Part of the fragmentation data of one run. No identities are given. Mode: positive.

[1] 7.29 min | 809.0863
m/z	intensidade
184.0721	100
787.6008	79
750.5063	46
788.6043	35
786.5963	35
749.5010	34
626.5142	27
625.5045	18
759.6329	16
749.5394	11
625.5275	11
603.5325	9
604.5309	8
580.5349	7

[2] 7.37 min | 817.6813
m/z	intensidade
759.6317	100
817.6711	55
184.0725	30
758.5114	12

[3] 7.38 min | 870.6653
m/z	intensidade
812.6108	100
870.6577	30
184.0725	10

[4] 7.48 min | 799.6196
m/z	intensidade
184.0733	100
788.6053	72
185.0761	23
786.5909	19
751.5200	16
789.6187	15
186.0761	12
627.5247	12
658.6039	8
785.5850	7
790.6086	7
763.6111	5
796.6110	5
776.5936	4

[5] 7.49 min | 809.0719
m/z	intensidade
790.6519	100
749.5609	68
184.0727	67
625.5682	66
788.6174	61
784.5779	35
749.5042	35
628.6025	28
762.5853	24
774.5754	23
625.5186	22
791.6531	18
262.2530	18
748.5567	16

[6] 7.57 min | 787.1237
m/z	intensidade
184.0734	100
185.0771	8
785.5779	5
784.5835	5
763.6009	5
762.6038	4
125.0003	3

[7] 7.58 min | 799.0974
m/z	intensidade
184.0732	100
788.6127	73
789.6189	52
786.5919	38
787.6041	27
790.6093	21
751.5206	20
799.0875	15
762.6051	14
185.0764	12
602.5151	11
787.6519	11
784.5725	9
502.3143	6

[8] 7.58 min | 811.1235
m/z	intensidade
184.0732	100
751.5228	26
752.5248	18
788.6157	18
627.5291	17
628.5356	12
605.5484	7
146.9820	4
793.6498	4
774.5753	4
606.5479	4
789.6260	2
650.5739	2

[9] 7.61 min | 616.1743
m/z	intensidade
616.1725	100
557.1621	10
498.1496	1

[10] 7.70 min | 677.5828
m/z	intensidade
677.5768	100
59.0640	17
617.1769	13
579.5312	12
380.2892	4
600.4998	3
660.5223	3
379.2800	2
642.4915	2
616.1818	1
558.1501	1
379.2928	1
378.2648	1
184.0733	1

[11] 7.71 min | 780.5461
m/z	intensidade
389.3048	100
392.2917	43
639.5674	31
512.3123	7
721.4727	5
762.5778	4
307.2978	4
597.4822	3
294.3144	2
466.3283	2

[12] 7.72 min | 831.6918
m/z	intensidade
831.6912	100
184.0734	25
773.6470	22
385.2704	1
386.2761	1
813.6800	1
690.5902	1
447.3435	1

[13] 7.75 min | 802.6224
m/z	intensidade
184.0730	100
784.6568	27
185.0761	23
759.5270	20
186.0771	16
795.6288	8
622.6046	7
604.5898	5
796.6282	5
744.5902	5
749.4695	4
784.5735	3
640.6138	3
661.5612	3

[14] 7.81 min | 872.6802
m/z	intensidade
814.6285	100
184.0735	15

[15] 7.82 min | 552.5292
m/z	intensidade
552.5226	100
264.2685	54
282.2773	31
534.5189	27
535.5355	3
252.2685	2
335.2919	2
71.0893	2
534.3650	2
211.2054	1

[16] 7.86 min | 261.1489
m/z	intensidade
98.9771	100
158.9953	43
201.0286	30
99.9801	28
159.0293	22
159.9952	19
209.1533	17
201.0562	16
141.0045	14
139.9987	14
174.1136	10
160.0358	7
244.1208	6
95.0885	6

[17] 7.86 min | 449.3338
m/z	intensidade
449.3378	100
59.0641	49
419.3094	28
432.3021	7
419.3418	7
414.3349	5
162.9455	4

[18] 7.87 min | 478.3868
m/z	intensidade
478.3853	100
88.1139	96
426.3213	22
443.3442	10
461.2924	8
84.0805	7
395.2409	5
88.0760	2

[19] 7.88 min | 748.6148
m/z	intensidade
748.6152	100
607.5630	39
184.0728	19

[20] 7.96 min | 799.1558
m/z	intensidade
184.0727	100
787.6633	71
788.6655	60
750.5759	26
799.1457	26
751.5721	15
626.5855	13
627.5888	8
751.5995	6
762.5972	5
185.0764	5
788.6157	5
789.6718	3
784.5625	3

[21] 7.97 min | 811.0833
m/z	intensidade
751.5762	100
627.5869	59
184.0725	48
792.6629	40
630.6157	18
626.5803	16
752.5786	10
750.5720	8
786.5925	8
264.2668	8
793.6700	7
808.5728	6
262.2495	6
612.6099	5

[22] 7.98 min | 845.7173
m/z	intensidade
787.6646	100
184.0725	18
845.7154	18
787.5861	4

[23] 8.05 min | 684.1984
m/z	intensidade
684.2010	100
429.0880	16
341.0160	13
355.0704	12
616.1823	4
281.0551	4
207.0335	3
221.0840	3
266.9926	3
295.1016	3
400.9913	2
624.5137	2
341.0347	2
147.0645	1

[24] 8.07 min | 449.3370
m/z	intensidade
449.3355	100
59.0639	67
428.8109	6
418.8301	5
366.2323	5
428.8196	3
414.3620	2

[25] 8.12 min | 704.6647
m/z	intensidade
704.6607	100
184.0718	55
59.0613	9
628.6006	5
185.0726	5
563.5457	4
687.5156	3
687.5563	3
335.2210	2
369.3524	2
318.2150	1
461.3600	1

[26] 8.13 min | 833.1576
m/z	intensidade
833.1516	100
184.0741	8
803.6241	5
803.5952	4
630.6217	3
774.4905	3
827.6821	2
613.6042	2
631.6258	2
650.5872	2
612.5957	2
814.6688	2
797.6459	2
824.6497	2

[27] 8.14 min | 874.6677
m/z	intensidade
874.6635	100
816.6425	22
184.0726	13
787.6589	3
787.6010	3
815.5881	2
689.6476	1
691.5861	1

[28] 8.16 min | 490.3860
m/z	intensidade
490.3867	100
100.1136	49
455.2507	3
88.1137	2
83.0864	1

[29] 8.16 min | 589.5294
m/z	intensidade
589.5249	100
59.0636	38
370.3587	9
221.1156	3
531.3525	1

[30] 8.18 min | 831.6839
m/z	intensidade
831.6873	100
813.6865	13
184.0730	11
651.6433	3
669.6486	2
633.6249	2
827.6901	2
824.6678	2
632.6194	1
669.6733	1
773.6455	1
650.6352	1
649.6310	1
823.6624	1

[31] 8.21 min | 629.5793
m/z	intensidade
412.3490	100
440.3801	57
411.3450	50
468.4102	24
384.3165	23
439.3749	16
383.3130	15
467.4090	8
183.1738	3

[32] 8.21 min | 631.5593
m/z	intensidade
413.3506	100
441.3784	63
412.3462	42
414.3607	39
442.3735	28
385.3191	22
440.3802	21
414.3426	15
469.4141	13
470.4231	12
445.3602	10
411.3437	10
59.0633	8
101.1123	8

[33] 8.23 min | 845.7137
m/z	intensidade
787.6579	100
787.5875	30
184.0718	24
758.5666	17
810.6736	7
786.5958	6
828.6783	3
801.6810	3
786.5530	3
742.5389	2

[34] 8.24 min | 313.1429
m/z	intensidade
149.0229	100
91.0560	65
205.0884	26
313.1411	26
271.1789	5
239.0716	5
65.0431	3
99.0516	3
88.1168	2
296.1512	2
295.2169	2
121.0287	2

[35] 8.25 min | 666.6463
m/z	intensidade
666.6383	100
648.6241	20
631.5521	17
342.3110	5
369.2954	5
649.5505	5
393.2953	5
364.2937	5
59.0631	4
575.4990	4
365.2938	4
341.3029	4
311.2966	3
630.6095	3

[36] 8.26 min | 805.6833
m/z	intensidade
805.6890	100
184.0716	12
788.6403	8
787.6634	7
801.6732	6
185.0733	4
186.0766	4
764.5949	3
802.6776	2
746.4744	2
786.6026	2
750.5701	2
508.4030	2
507.3994	2

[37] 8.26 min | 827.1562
m/z	intensidade
827.1510	100
184.0718	66
824.6672	6
823.6957	6
643.6177	5
767.6085	4
185.0756	4
825.0604	3
816.6453	3
124.9990	3
809.6884	3
767.5710	3
765.6050	3
613.6157	2

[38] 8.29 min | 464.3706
m/z	intensidade
464.3681	100
74.0991	68
413.8141	19
447.1079	15
431.0860	14
447.3388	12
171.1382	12
434.3268	12
404.8023	12
447.3657	10
342.0161	9
434.3077	7
413.8277	5
165.0867	4

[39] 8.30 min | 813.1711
m/z	intensidade
184.0736	100
795.6807	46
794.6803	43
632.6331	21
264.2682	16
802.6800	16
813.1652	15
633.6379	14
801.6821	12
614.6192	7
764.5873	6
615.6209	4
265.2722	3
650.6430	3

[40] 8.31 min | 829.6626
m/z	intensidade
184.0727	100
823.6613	70
764.5866	18
776.5867	13
185.0775	12
640.5989	12
770.4745	8
824.6776	7
186.0760	6
812.6810	6
794.6804	6
646.4830	5
811.6830	5

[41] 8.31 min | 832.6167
m/z	intensidade
797.6602	100
773.5101	21
649.5138	19
184.0741	17
385.2724	12
597.4883	12
519.4407	11
774.6201	8
448.3547	8
517.4207	7
779.6489	7
521.4537	6
815.6773	6
691.5968	6

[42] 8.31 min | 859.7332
m/z	intensidade
801.6835	100
184.0732	16
824.6622	3
758.5638	2

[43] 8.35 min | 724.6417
m/z	intensidade
724.6393	100
88.1134	23
521.4596	3
465.3830	2
707.5851	2
493.4190	2
605.5599	2
583.5184	2
664.4706	2
361.2690	2
264.2704	1
707.6122	1
439.3708	1
467.4150	1

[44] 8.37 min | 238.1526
m/z	intensidade
238.1557	100
221.1524	37
154.0930	22
179.0868	17
196.1451	16
112.0520	13
196.1068	12
84.0793	12
203.0675	11
179.0732	10
87.0465	9
192.0700	9
88.1170	9
155.1006	8

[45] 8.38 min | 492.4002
m/z	intensidade
102.1285	100
492.4030	76
475.2927	41
363.1743	32
419.2314	30
100.1141	7
307.1172	6
149.0232	4
325.2158	3
175.1096	3
125.0980	3
101.1050	2
101.1180	2

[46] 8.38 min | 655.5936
m/z	intensidade
637.6310	100
356.2871	26
382.3018	21
355.2820	20
578.5192	19
438.3684	18
468.4145	15
410.3334	14
437.3625	12
619.6208	11
381.2947	11
440.3770	10
439.3885	8
550.4916	7

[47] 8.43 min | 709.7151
m/z	intensidade
709.7137	100
88.1130	31
604.5964	22
622.6060	9
264.2676	6
586.5900	3
632.6174	3
59.0646	1
574.5961	1
282.2793	1
265.2632	1
610.6272	1
650.6406	1
236.2326	1

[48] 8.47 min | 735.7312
m/z	intensidade
735.7298	100
88.1130	27
630.6150	26
184.0727	16
648.6365	13
264.2663	7
610.2560	6
617.1656	4
339.2921	4
700.7014	4
648.6125	3
636.6182	3
282.2791	2
718.5327	2

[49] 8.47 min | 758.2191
m/z	intensidade
758.2186	100
281.0504	16
503.1071	12
429.0883	9
341.0165	7
355.0706	6
415.0369	5
184.0729	4
221.0846	3
147.0658	2
326.9646	2
207.0318	1
295.1057	1
755.7953	1

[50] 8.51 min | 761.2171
m/z	intensidade
761.2179	100
184.0730	18
506.1022	5
283.0477	5
281.0513	5
504.1107	4
282.0508	4
185.0763	3
357.0635	3
431.0877	3
147.0675	2
342.0125	2
503.1185	2
432.0829	2

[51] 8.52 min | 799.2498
m/z	intensidade
184.0727	100
782.5611	52
760.5811	47
781.5551	21
599.5135	15
780.5549	14
778.5956	14
782.6017	14
517.4108	12
759.5765	12
760.5572	11
723.4855	11
758.5651	11
778.6136	9

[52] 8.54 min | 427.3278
m/z	intensidade
427.3272	100
418.3188	23
162.9480	10
222.0203	7
264.2661	7
118.9194	2
295.2016	2
88.1119	1
136.9304	1
135.9231	1
418.3505	1
185.1224	1
102.1273	1
139.1042	1

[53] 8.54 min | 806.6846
m/z	intensidade
806.6829	100
789.6519	32
589.4799	30
184.0726	27
533.4158	17
507.4000	14
521.4568	12
495.4410	11
493.4270	8
561.4432	5
623.4983	5
747.4902	5
617.5128	5
549.4853	4

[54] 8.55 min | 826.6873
m/z	intensidade
815.6959	100
184.0731	36
778.6049	28
808.6956	24
654.6111	13
646.6458	11
816.7025	9
264.2684	4
779.6055	3
767.6110	3
628.6450	2
814.6851	2

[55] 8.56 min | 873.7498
m/z	intensidade
815.6976	100
184.0733	16
786.5970	4

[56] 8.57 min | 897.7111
m/z	intensidade
837.6789	100
778.6085	14
654.6085	4
845.6641	3
810.5994	2
839.6830	2

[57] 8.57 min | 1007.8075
m/z	intensidade
990.7835	100
282.2787	61
1007.7988	50
611.5355	39
310.3125	16
722.5117	14
583.5031	8
750.5443	3
704.5429	3
947.6296	2
837.6788	2

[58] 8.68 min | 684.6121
m/z	intensidade
684.6068	100
467.3982	20
466.3961	14
495.4312	9
441.3824	7
494.4270	7
440.3806	6
465.3923	4
413.3514	4
412.3509	4
439.3745	3
384.3169	3
523.4587	3
385.3214	2

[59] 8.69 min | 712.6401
m/z	intensidade
712.6393	100
74.0981	15
369.3506	5
88.1130	2
625.6205	1
695.6408	1
639.6508	1
619.6237	1
161.1332	1
539.4140	1
710.3646	1
295.2343	1
677.6023	1
663.6074	1

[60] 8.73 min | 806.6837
m/z	intensidade
806.6793	100
789.6555	54
495.4388	33
533.4171	28
589.4783	23
184.0725	20
601.5187	8
771.6498	8
747.4899	8
561.4454	7
277.2166	6
623.4969	5
507.4034	5
549.4882	4

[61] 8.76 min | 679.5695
m/z	intensidade
679.5661	100
369.3547	66
293.2209	10
644.5798	6
619.1869	5
161.1351	4
311.2170	4
371.3600	4
340.3023	4
579.5233	4
567.2972	3
135.1118	2
293.2048	2
243.2048	2

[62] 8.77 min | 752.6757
m/z	intensidade
752.6684	100
88.1135	25
521.4539	6
493.4302	2
717.5810	2
549.4978	2
88.0767	1
361.2733	1
575.4921	1
59.0621	1
549.4642	1
611.5322	1
735.6115	1
479.3710	1

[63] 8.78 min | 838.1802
m/z	intensidade
778.6034	100
779.6092	74
654.6158	52
655.6151	32
838.1697	12
835.6799	6
823.6707	5
637.4781	5
802.7096	5

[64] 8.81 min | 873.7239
m/z	intensidade
873.7220	100
786.5972	53
815.6945	12
184.0732	6
59.0627	2
838.6970	2
713.5551	2
851.6755	2
851.7123	2
852.6920	2
814.5910	2
814.5671	1
815.6414	1
837.6835	1

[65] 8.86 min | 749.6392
m/z	intensidade
632.6326	100
749.6283	41
650.6415	34
264.2682	20
614.6191	8
282.2798	3
59.0631	3

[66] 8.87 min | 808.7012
m/z	intensidade
808.6953	100
748.6109	45
535.4333	43
591.4964	38
495.4391	29
791.6721	22
563.4702	13
509.4193	9
749.5038	6
521.4586	6
184.0719	5
523.4704	5
432.3495	4
625.5179	4

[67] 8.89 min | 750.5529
m/z	intensidade
633.6353	100
750.5554	61
709.3794	45
651.6469	30
632.6333	18
264.2677	14
615.6252	9
265.2710	7
650.6461	4
88.1123	4
101.1071	3
59.0621	2
283.2768	2
282.2772	2

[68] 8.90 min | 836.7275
m/z	intensidade
801.6942	100
523.4669	46
573.4852	23
545.4555	19
777.5925	17
537.4431	13
819.6953	13
783.6841	12
619.5189	11
653.6033	11
261.2213	10
549.4900	9
522.4619	7
536.4341	7

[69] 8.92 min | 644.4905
m/z	intensidade
644.4898	100
459.2778	25
627.4750	4
177.1129	4
133.0873	3
627.4480	2
221.1378	2
609.5746	2
89.0586	2
525.2294	1
415.2372	1
265.1582	1
265.1749	1
415.2646	1

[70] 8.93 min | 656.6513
m/z	intensidade
656.6459	100
439.3770	31
467.4039	3
411.3490	3
638.6337	3
383.3098	3
309.0447	3
495.4456	2
591.3699	2
621.5914	2
639.4226	1
183.1725	1
621.4409	1
621.5574	1

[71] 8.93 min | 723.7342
m/z	intensidade
723.7325	100
632.6381	47
650.6430	19
264.2701	10
74.0981	10
370.3525	7
562.4822	4
706.6041	4
425.3628	4
88.1133	4
517.4196	4
426.3742	4
608.5773	4
663.4332	4

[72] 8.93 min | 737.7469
m/z	intensidade
737.7441	100
88.1136	30
632.6312	22
519.4307	18
520.4340	18
441.3822	9
440.3791	9
650.6418	9
518.4252	8
720.6089	7
442.3861	6
702.5862	4
439.3749	4
264.2675	4

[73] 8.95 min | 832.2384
m/z	intensidade
832.2358	100
355.0701	20
281.0510	7
221.0833	4
503.1064	4
184.0736	4
429.0871	3
415.0374	3
815.6669	2
341.0178	2
577.1232	2
575.5018	2
573.4860	2
773.5061	1

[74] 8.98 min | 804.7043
m/z	intensidade
804.6996	100
88.1135	20
493.4243	7
545.4521	6
184.0739	3
787.6385	3
621.4783	3
745.4764	2
413.2652	2
601.5226	2
575.5070	2
414.2662	2
547.4711	2
521.4561	1

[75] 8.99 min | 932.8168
m/z	intensidade
633.5023	100
915.7617	66
603.5336	63
897.7477	46
632.4921	37
615.4948	24
631.4910	21
845.6854	19
605.5435	15
493.3824	15
88.1131	13
295.2264	13
533.4171	10
613.4814	9

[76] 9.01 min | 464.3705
m/z	intensidade
464.3747	100
74.0982	92
447.1166	13
343.0125	11
342.0283	11
431.0875	9
447.3438	7
88.1155	6
171.1336	6
447.3781	5
429.0693	5
310.3104	4

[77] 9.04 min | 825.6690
m/z	intensidade
825.6603	100
765.5511	72
467.4064	10
184.0734	7
439.3706	3
766.5977	3
689.5628	2
705.5397	2
642.6061	2
552.4879	2

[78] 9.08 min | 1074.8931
m/z	intensidade
684.6111	100
467.4088	28
411.3436	14
495.4349	13
439.3748	11
1074.8861	10
391.2866	9
523.4679	3
715.5894	3
716.5940	3

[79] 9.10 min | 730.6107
m/z	intensidade
369.3511	100
730.6043	35
695.5782	13
715.5791	11
715.6069	9
327.2345	8
184.0734	7
161.1288	5
203.1801	4
367.3414	3
149.1298	3
695.5582	3
147.1148	3
259.2359	3

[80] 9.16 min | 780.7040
m/z	intensidade
780.6942	100
88.1134	21
577.5153	13
521.4538	8
745.6218	5
549.4861	4
721.4729	2
495.4360	2
597.4843	2
59.0635	1
763.6341	1
523.4684	1
475.3301	1
493.4232	1

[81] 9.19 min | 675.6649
m/z	intensidade
640.6231	100
360.3499	32
642.6624	15
675.6601	9
658.6350	6
642.2858	5
638.5792	2
642.0851	2
281.2835	2
641.6822	2

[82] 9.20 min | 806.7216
m/z	intensidade
806.7140	100
88.1135	36
575.5013	14
547.4688	10
603.5311	5
184.0722	4
519.4409	2
702.5969	2
521.4533	2
789.6561	1
549.4836	1
88.0769	1

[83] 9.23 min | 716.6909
m/z	intensidade
716.6904	100
59.0638	24
575.5089	1
699.5952	1

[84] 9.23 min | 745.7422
m/z	intensidade
745.7402	100
88.1137	57
88.0772	5
467.3971	2
604.5244	1
685.6122	1
184.0739	1
604.5538	1
687.5446	1

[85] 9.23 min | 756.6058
m/z	intensidade
756.6039	100
696.5809	31
337.2405	13
184.0732	2
416.3103	2
525.4854	2
397.2867	1
100.1117	1
355.2511	1
397.3004	1

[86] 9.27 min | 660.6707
m/z	intensidade
642.6413	100
264.2685	98
292.2996	65
387.3592	24
370.3579	22
371.3593	17
282.2793	16
369.3534	13
630.6531	12
252.2685	11
310.3130	10
643.5884	10
280.3014	7
361.3503	5

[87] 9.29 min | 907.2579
m/z	intensidade
907.2533	100
430.0874	9
429.0884	9
355.0676	7
184.0731	5
356.0689	5
341.0175	3
281.0509	3
221.0839	3
342.0157	2
890.2265	2
282.0509	1
504.1088	1
633.4993	1

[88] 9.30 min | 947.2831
m/z	intensidade
947.2814	100
59.0639	4
793.6443	4
102.1284	4
767.6166	4
860.6980	3
916.1459	3
887.5974	3
804.6132	2
911.7819	2
865.6594	2
889.6338	2
887.5638	2
862.5842	2

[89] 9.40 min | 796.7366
m/z	intensidade
796.7339	100
102.1286	49
100.1128	2
101.1111	2
184.0725	2
197.0798	1

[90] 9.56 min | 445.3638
m/z	intensidade
417.3705	100
427.3606	75
428.3730	74
289.2911	62
163.1495	41
121.1044	39
57.0740	39
307.2977	34
167.0715	33
139.0778	32
403.3572	29
165.0914	27
135.1179	26
301.2089	22

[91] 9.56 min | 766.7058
m/z	intensidade
468.4140	100
469.4161	91
549.4783	76
521.4476	68
467.4068	55
520.4438	52
548.4744	48
493.4142	46
577.5099	46
492.4138	42
523.4628	27
576.5066	26
466.3976	21
522.4580	21

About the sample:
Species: Homo sapiens
This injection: clinical group: Sudden Infant Death Syndrome; material: postmortem serum; method: positive mode
Data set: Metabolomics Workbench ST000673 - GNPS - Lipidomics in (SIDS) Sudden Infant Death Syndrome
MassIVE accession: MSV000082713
